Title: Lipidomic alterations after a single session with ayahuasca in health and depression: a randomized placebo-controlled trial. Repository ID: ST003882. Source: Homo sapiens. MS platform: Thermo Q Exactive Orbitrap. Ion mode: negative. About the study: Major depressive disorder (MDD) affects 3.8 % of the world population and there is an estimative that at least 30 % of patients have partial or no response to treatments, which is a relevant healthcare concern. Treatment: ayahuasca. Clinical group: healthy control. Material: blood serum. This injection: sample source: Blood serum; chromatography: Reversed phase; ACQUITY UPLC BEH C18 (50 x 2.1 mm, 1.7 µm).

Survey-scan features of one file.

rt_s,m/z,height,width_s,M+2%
638,545.458,4.8e5,5,-
638,727.282,3.6e5,13,-
638,365.032,3.3e5,55,-
638,257.103,3.1e5,16,-
638,416.942,3.1e5,19,-
638,496.891,3.0e5,13,-
638,301.166,2.7e5,4,-
638,483.002,2.7e5,11,-
638,997.828,2.1e5,5,-
639,572.877,4.1e5,34,-
639,459.328,4.0e5,54,-
639,549.525,3.8e5,37,-
639,557.301,3.5e5,5,-
639,751.306,3.3e5,8,-
639,437.026,2.8e5,5,-
639,445.244,2.4e5,7,-
639,478.934,4.6e5,39,-
639,676.292,4.3e5,18,-
639,769.367,3.5e5,13,-
639,341.196,3.1e5,6,-
639,203.030,2.9e5,5,-
639,966.854,2.6e5,4,-
640,608.454,4.0e5,5,-
640,242.176,3.2e5,4,-
640,556.857,3.2e5,37,-
641,703.661,3.6e5,10,-
641,724.288,4.9e5,16,-
641,472.917,4.3e5,32,-
641,209.969,2.9e5,7,-
641,831.546,2.7e5,4,-
641,362.982,2.7e5,7,-
641,209.934,2.7e5,12,-
641,229.108,2.0e5,5,-
642,712.306,3.2e5,13,-
642,183.033,3.1e5,28,-
642,438.967,2.8e5,8,-
642,198.976,2.7e5,6,-
643,416.976,4.1e5,40,-
643,428.915,3.9e5,32,-
643,396.393,2.5e5,9,-
643,224.023,2.3e5,10,-
643,323.221,2.3e5,6,-
643,415.887,2.0e5,9,-
644,761.703,3.3e5,6,-
644,257.052,3.2e5,47,-
644,301.129,2.3e5,15,-
644,900.323,2.0e5,3,-
644,621.208,2.8e5,8,-
644,186.114,2.2e5,5,-
645,216.994,4.9e5,7,-
645,304.964,3.1e5,4,-
645,706.679,3.0e5,3,-
645,183.103,2.9e5,9,-
645,475.255,2.7e5,9,-
645,216.918,2.7e5,38,-
645,447.334,2.1e5,7,-
646,389.218,2.9e5,6,-
646,140.972,2.5e5,47,-
646,141.023,4.9e5,7,-
646,550.840,3.3e5,6,-
647,284.030,3.8e5,65,-
647,389.077,3.5e5,18,-
647,457.999,3.2e5,26,-
647,243.160,3.0e5,6,-
647,449.098,2.5e5,6,-
647,671.296,2.3e5,7,-
647,270.252,2.3e5,5,-
648,875.302,4.0e5,23,-
648,328.959,3.8e5,42,-
648,372.886,3.4e5,27,-
648,440.950,3.3e5,38,-
648,289.130,2.8e5,6,-
648,126.987,2.7e5,13,-
648,437.026,2.6e5,10,-
648,417.250,2.4e5,7,-
648,275.150,3.5e5,9,-
648,621.002,3.4e5,4,-
648,373.011,2.8e5,6,-
648,552.365,2.7e5,12,-
649,839.325,3.8e5,23,-
649,459.260,3.1e5,5,-
650,492.962,4.0e5,26,-
650,473.282,3.4e5,6,-
650,328.885,3.4e5,22,-
650,202.997,3.1e5,25,-
650,428.915,2.6e5,14,-
650,897.347,2.4e5,4,-
651,873.303,4.9e5,27,-
651,874.304,4.4e5,20,-
651,453.289,3.4e5,8,-
651,749.702,3.2e5,10,-
651,216.004,3.0e5,17,-
651,371.171,2.8e5,15,-
651,159.976,2.8e5,14,-
651,141.023,4.5e5,14,-
651,300.081,3.6e5,10,-
651,483.001,2.7e5,10,-
652,745.708,3.6e5,10,-
652,306.027,3.3e5,45,-
652,624.576,3.2e5,3,-
652,301.011,3.0e5,21,-
652,372.887,3.0e5,10,-
652,183.103,2.4e5,8,-
652,456.935,2.4e5,8,-
652,192.140,2.3e5,11,-
653,653.536,4.3e5,6,-
653,224.023,2.9e5,10,-
653,168.914,2.7e5,12,-
653,647.635,2.6e5,4,-
653,229.144,2.3e5,8,-
653,407.282,2.2e5,8,-
653,423.261,2.2e5,8,-
653,141.011,4.5e5,16,-
653,549.365,3.2e5,12,-
653,287.045,3.0e5,33,-
653,225.113,2.9e5,5,-
653,301.078,2.7e5,4,-
653,655.509,2.3e5,3,-
655,494.503,3.8e5,8,-
655,141.062,2.5e5,10,-
656,791.750,3.4e5,7,-
656,217.088,2.6e5,52,-
656,429.249,2.6e5,4,-
656,351.252,2.2e5,7,-
656,356.975,4.8e5,45,-
656,529.463,3.9e5,3,-
656,803.750,3.2e5,13,-
656,442.980,2.8e5,6,-
656,473.279,2.7e5,10,-
656,334.993,2.5e5,4,-
657,461.240,3.3e5,5,-
657,194.989,2.4e5,5,-
657,500.916,2.4e5,6,-
658,437.437,4.5e5,15,-
658,280.979,2.7e5,11,-
658,931.514,2.5e5,11,-
658,759.404,4.1e5,16,-
658,383.281,2.1e5,4,-
658,156.001,2.1e5,13,-
659,631.507,3.2e5,3,-
659,377.967,2.8e5,8,-
659,255.124,2.7e5,4,-
659,227.093,2.4e5,3,-
660,350.948,4.4e5,34,-
660,952.828,4.3e5,6,-
660,285.026,3.7e5,53,-
660,187.098,3.0e5,22,-
660,198.976,2.7e5,13,-
660,438.979,2.5e5,4,-
660,389.077,2.3e5,4,-
660,294.180,1.8e5,6,-
660,878.533,3.2e5,9,-
660,209.969,3.2e5,15,-
660,341.233,2.5e5,23,-
661,682.591,3.9e5,5,-
661,464.016,3.2e5,45,-
661,271.192,2.7e5,10,-
661,405.268,2.3e5,9,-
662,394.978,4.2e5,16,-
662,225.113,3.7e5,9,-
662,789.770,3.6e5,8,-
662,680.621,3.2e5,3,-
662,503.286,3.0e5,11,-
662,561.327,2.7e5,9,-
663,684.597,4.6e5,19,-
663,297.008,3.6e5,54,-
663,417.322,3.4e5,15,-
663,401.181,2.5e5,11,-
663,378.985,2.3e5,16,-
663,746.514,4.2e5,10,-
663,853.538,3.0e5,7,-
663,517.302,2.8e5,11,-
664,351.221,4.7e5,65,-
664,1006.583,4.4e5,6,-
664,475.255,3.0e5,4,-
664,932.517,2.2e5,4,-
664,140.972,2.1e5,4,-
665,453.289,3.8e5,6,-
665,1067.551,2.7e5,12,-
665,714.508,2.5e5,4,-
666,141.023,4.4e5,32,-
666,183.103,2.6e5,6,-
666,708.653,4.1e5,5,-
666,676.293,3.2e5,7,-
666,315.181,3.0e5,8,-
666,419.228,2.5e5,6,-
668,550.565,4.7e5,8,-
668,479.484,3.5e5,19,-
668,869.611,3.2e5,10,-
668,361.223,3.1e5,19,-
668,489.191,3.0e5,7,-
668,216.918,2.4e5,13,-
668,395.389,2.3e5,5,-
668,241.181,2.6e5,3,-
669,1005.553,4.3e5,11,-
669,1066.547,3.1e5,11,-
669,920.570,3.1e5,8,-
669,303.145,3.0e5,39,-
669,227.093,2.3e5,6,-
670,889.512,4.3e5,15,-
670,531.283,3.1e5,7,-
670,338.240,3.0e5,6,-
670,172.142,2.8e5,10,-
670,831.817,2.8e5,4,-
670,761.771,2.6e5,6,-
670,301.011,2.6e5,9,-
670,949.570,2.4e5,7,-
670,437.026,2.3e5,9,-
670,217.088,2.0e5,5,-
670,447.271,3.3e5,8,-
670,300.081,2.9e5,11,-
670,1057.579,2.7e5,9,-
671,919.568,4.4e5,12,-
671,375.239,3.4e5,7,-
671,287.114,3.2e5,24,-
671,327.145,3.0e5,4,-
671,387.166,3.0e5,6,-
671,294.179,2.1e5,9,-
671,141.062,2.0e5,13,-
672,1003.607,4.3e5,19,-
672,461.240,3.4e5,9,-
672,953.554,3.2e5,10,-
672,226.145,2.8e5,6,-
672,457.246,2.7e5,7,-
672,283.155,2.6e5,3,-
672,334.993,2.2e5,9,-
673,937.596,4.6e5,16,-
673,1004.555,3.8e5,16,-
673,926.579,3.7e5,12,-
673,257.213,3.6e5,12,-
673,951.564,3.5e5,8,-
673,178.124,2.9e5,8,-
673,206.994,2.8e5,8,-
674,802.810,4.3e5,9,-
674,519.149,2.7e5,5,-
675,881.622,4.5e5,13,-
675,876.576,4.2e5,15,-
675,215.129,3.6e5,4,-
675,859.619,4.6e5,12,-
675,661.549,3.4e5,11,-
675,1075.593,3.2e5,15,82
675,853.531,2.2e5,5,-
676,977.921,3.8e5,10,-
676,988.572,3.5e5,5,-
676,144.111,3.2e5,10,-
676,399.203,3.2e5,13,-
676,350.948,3.0e5,9,-
676,843.592,2.8e5,8,-
676,227.092,2.6e5,6,-
676,102.850,2.1e5,3,-
677,747.582,4.8e5,12,-
677,358.962,4.3e5,21,-
677,897.639,4.3e5,11,-
677,1113.569,4.0e5,10,-
677,621.002,3.1e5,6,-
677,419.240,3.0e5,6,-
678,264.161,3.2e5,10,-
678,835.616,3.0e5,4,-
678,804.516,2.8e5,3,-
678,531.317,2.4e5,8,-
679,850.632,4.7e5,16,-
679,898.611,4.1e5,12,-
679,248.080,3.5e5,8,-
679,234.976,3.4e5,16,-
679,213.113,3.3e5,10,-
679,451.211,3.2e5,6,-
679,764.599,3.1e5,6,-
679,102.850,2.8e5,4,-
679,1008.634,2.7e5,6,-
679,718.591,2.6e5,5,-
679,133.992,2.2e5,6,-
680,971.833,4.4e5,11,-
680,125.043,3.2e5,29,-
680,447.271,2.8e5,4,-
680,756.568,4.4e5,14,-
680,874.589,3.5e5,5,-
680,1112.571,3.4e5,11,-
680,276.959,3.2e5,73,-
680,475.175,2.9e5,11,-
680,118.918,2.5e5,13,-
681,405.213,3.5e5,5,-
681,469.029,3.5e5,66,-
681,302.999,3.1e5,33,-
681,489.191,3.0e5,9,-
681,327.145,2.8e5,9,-
681,483.174,2.3e5,6,-
682,245.139,2.5e5,11,-
683,574.965,3.2e5,16,-
683,406.288,3.0e5,14,-
683,257.240,1.9e5,4,-
684,479.323,3.6e5,20,-
684,844.858,3.5e5,8,-
684,676.706,3.4e5,7,-
684,397.332,2.6e5,3,-
684,341.160,2.3e5,7,-
685,271.155,2.5e5,16,-
685,351.252,2.4e5,15,-
686,521.530,4.8e5,12,-
686,464.016,3.0e5,10,-
686,627.018,2.6e5,8,-
686,313.175,2.1e5,10,-
686,885.901,4.1e5,9,-
686,343.213,2.6e5,6,-
686,477.271,2.6e5,4,-
686,229.181,2.5e5,4,-
686,546.259,2.4e5,6,-
686,671.577,2.0e5,7,-
687,401.254,2.9e5,11,-
687,457.281,2.5e5,6,-
687,283.118,2.5e5,3,-
688,173.004,3.2e5,31,-
688,341.137,2.1e5,9,-
688,382.341,2.1e5,10,-
688,202.997,2.8e5,11,-
688,501.307,2.4e5,8,-
688,424.388,2.3e5,21,-
688,365.236,2.1e5,6,-
688,399.275,2.0e5,5,-
689,301.011,2.2e5,12,-
690,359.244,2.0e5,9,-
691,549.562,3.9e5,14,-
691,319.140,2.8e5,5,-
691,396.147,2.6e5,13,-
691,485.308,2.5e5,22,-
691,253.107,2.3e5,6,-
691,355.011,2.2e5,11,-
692,349.142,2.1e5,7,-
692,165.067,1.9e5,7,-
693,489.191,2.9e5,8,-
693,369.128,2.8e5,39,-
693,394.271,2.8e5,24,-
693,409.332,2.6e5,11,-
693,188.035,2.5e5,16,-
693,383.317,2.2e5,9,-
693,487.255,2.1e5,6,-
693,338.240,3.9e5,96,-
693,315.254,2.4e5,9,-
693,391.234,2.0e5,4,-
693,248.960,2.0e5,5,-
694,847.652,4.2e5,19,-
694,285.026,2.5e5,19,-
694,295.095,2.3e5,6,-
694,194.989,2.3e5,11,-
694,397.162,2.2e5,11,-
694,211.098,2.2e5,7,-
694,457.999,2.1e5,8,-
694,283.228,1.9e5,6,-
695,519.150,3.2e5,7,-
695,495.225,2.6e5,4,-
695,389.290,1.9e5,5,-
696,299.223,2.6e5,19,-
696,687.363,2.6e5,4,-
696,351.252,2.5e5,11,-
696,211.059,2.2e5,4,-
696,669.296,4.6e5,31,-
696,745.781,4.2e5,8,-
696,187.134,3.9e5,84,-
696,383.144,3.2e5,36,-
696,257.240,3.0e5,21,-
696,621.001,2.9e5,59,-
696,257.052,2.8e5,10,-
696,313.175,2.7e5,4,-
696,253.143,2.4e5,17,-
696,523.256,2.3e5,21,-
696,156.981,2.0e5,9,-
696,141.012,1.9e5,4,-
697,362.982,3.7e5,82,-
697,746.784,3.5e5,5,-
697,141.023,3.0e5,6,-
697,141.053,2.8e5,11,-
697,297.207,2.4e5,10,-
698,280.979,3.5e5,66,-
698,1089.827,3.4e5,4,-
698,577.593,3.0e5,16,-
698,309.111,2.3e5,13,-
698,353.342,1.9e5,5,-
698,273.098,2.9e5,6,-
698,197.082,2.6e5,8,-
698,261.134,2.4e5,16,-
699,266.152,4.3e5,112,-
699,307.096,2.9e5,16,-
699,427.306,1.9e5,7,-
700,211.134,4.2e5,97,-
700,377.218,3.0e5,18,-
700,144.111,2.9e5,14,-
700,491.248,2.4e5,5,-
700,473.281,4.9e5,36,-
700,403.270,3.7e5,96,-
700,355.213,3.0e5,33,-
700,495.224,2.7e5,9,-
700,282.252,2.5e5,8,-
700,141.092,1.9e5,6,-
701,350.948,3.3e5,60,-
701,467.374,2.9e5,14,-
701,125.097,2.8e5,11,-
701,281.174,2.4e5,8,-
701,401.254,2.1e5,4,-
702,787.828,4.0e5,7,-
702,133.992,2.8e5,37,-
702,349.142,2.8e5,6,-
